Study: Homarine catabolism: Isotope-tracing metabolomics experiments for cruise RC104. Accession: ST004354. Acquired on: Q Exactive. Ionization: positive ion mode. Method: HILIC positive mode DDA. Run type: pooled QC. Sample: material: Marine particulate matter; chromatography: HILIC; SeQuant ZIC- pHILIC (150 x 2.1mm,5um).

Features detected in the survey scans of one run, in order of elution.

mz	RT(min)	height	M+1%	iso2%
87.0558	24.63	8.6e4	-	-
86.0844	24.63	8.5e4	-	-
742.7579	24.63	7.6e4	-	-
793.7652	24.63	7.6e4	-	-
284.9266	24.63	6.1e4	-	-
99.0557	24.63	6.0e4	-	-
477.8397	24.64	1.3e5	-	-
61.0485	24.64	1.1e5	-	-
396.8652	24.66	6.8e4	-	-
94.5462	24.67	1.8e5	-	-
895.7838	24.67	9.3e4	-	-
82.0269	24.68	5.3e5	-	-
128.9682	24.68	1.6e5	-	-
413.8667	24.68	1.5e5	-	-
528.8474	24.68	1.1e5	-	-
209.9724	24.68	9.5e4	-	-
128.9750	24.68	7.3e4	-	-
682.8222	24.68	5.9e4	-	-
95.0496	24.69	8.7e5	-	-
759.8226	24.69	1.8e5	-	-
615.7995	24.69	8.6e4	-	-
426.8491	24.69	7.4e4	-	-
560.3576	24.71	7.8e4	-	-
541.8195	24.72	1.3e5	-	-
718.8009	24.72	1.3e5	-	-
128.9719	24.72	8.1e4	-	-
736.8366	24.72	8.0e4	-	-
864.8155	24.72	6.3e4	-	-
94.5460	24.74	2.7e5	-	-
591.3581	24.74	2.3e5	-	-
128.9767	24.75	8.8e4	-	-
633.3489	24.77	2.2e5	-	-
237.0746	24.77	1.5e5	-	-
129.0895	24.77	6.5e4	-	-
781.3006	24.77	6.3e4	-	-
770.3123	24.78	1.6e5	-	-
813.7746	24.78	9.2e4	-	-
866.7563	24.78	8.4e4	-	-
665.8197	24.80	2.4e5	-	-
686.3305	24.80	1.6e5	-	-
895.7838	24.80	8.7e4	-	-
128.9263	24.81	1.9e5	-	-
488.8308	24.81	9.2e4	-	-
602.3487	24.83	1.3e5	59	-
508.8270	24.86	1.0e5	-	-
735.8048	24.86	6.2e4	-	-
820.8206	24.87	1.7e5	-	-
593.8318	24.89	8.6e4	-	-
82.0269	24.90	5.7e5	-	-
